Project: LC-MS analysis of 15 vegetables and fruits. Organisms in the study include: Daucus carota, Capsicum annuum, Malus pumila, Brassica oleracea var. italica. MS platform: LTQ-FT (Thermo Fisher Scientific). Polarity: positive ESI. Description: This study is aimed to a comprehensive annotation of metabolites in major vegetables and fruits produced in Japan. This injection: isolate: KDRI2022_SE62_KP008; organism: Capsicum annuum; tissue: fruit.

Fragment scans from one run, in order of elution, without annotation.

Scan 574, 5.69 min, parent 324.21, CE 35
**above 70% of base peak** 268.13
**below 10%** 212.01

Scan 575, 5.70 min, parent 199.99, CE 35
**above 70% of base peak** 158.80
**below 10%** 176.77, 181.85

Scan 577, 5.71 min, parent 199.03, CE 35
**above 70% of base peak** 82.88, 96.93, 110.99
**30-70%** 68.81, 80.88, 94.92, 106.91, 120.95, 157.96, 181.12

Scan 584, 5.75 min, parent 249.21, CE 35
**above 70% of base peak** 172.98
**30-70%** 114.91
**10-30%** 116.85, 174.96, 231.03
**below 10%** 100.86, 135.02, 192.98, 203.02, 220.92

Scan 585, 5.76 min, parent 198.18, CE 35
**above 70% of base peak** 82.91, 96.97
**30-70%** 68.88, 80.94, 94.93, 99.97, 106.93, 110.95, 121.01, 180.07

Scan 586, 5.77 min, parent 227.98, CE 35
**above 70% of base peak** 186.79
**below 10%** 182.01, 204.89, 210.09

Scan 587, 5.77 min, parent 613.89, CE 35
**above 70% of base peak** 613.51
**30-70%** 306.21, 348.96, 483.98, 591.08, 595.39, 604.27, 604.88
**10-30%** 415.22, 455.29

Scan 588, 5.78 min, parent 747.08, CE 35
**above 70% of base peak** 702.41
**30-70%** 684.66, 710.76

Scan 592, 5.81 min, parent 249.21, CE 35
**above 70% of base peak** 172.92
**30-70%** 114.89
**10-30%** 116.88, 174.91, 231.01
**below 10%** 100.87, 193.01, 203.12, 207.83, 221.09

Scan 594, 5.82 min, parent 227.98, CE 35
**above 70% of base peak** 186.92
**below 10%** 182.17, 200.12, 210.14

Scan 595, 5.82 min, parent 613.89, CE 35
**above 70% of base peak** 176.99, 568.35
**30-70%** 244.81, 247.30, 305.33, 330.98, 391.60, 399.25, 510.58, 558.01

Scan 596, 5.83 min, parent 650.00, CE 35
**above 70% of base peak** 603.87, 609.83, 619.70, 631.93, 638.26
**30-70%** 308.99, 482.87, 523.75, 582.80
**10-30%** 492.29
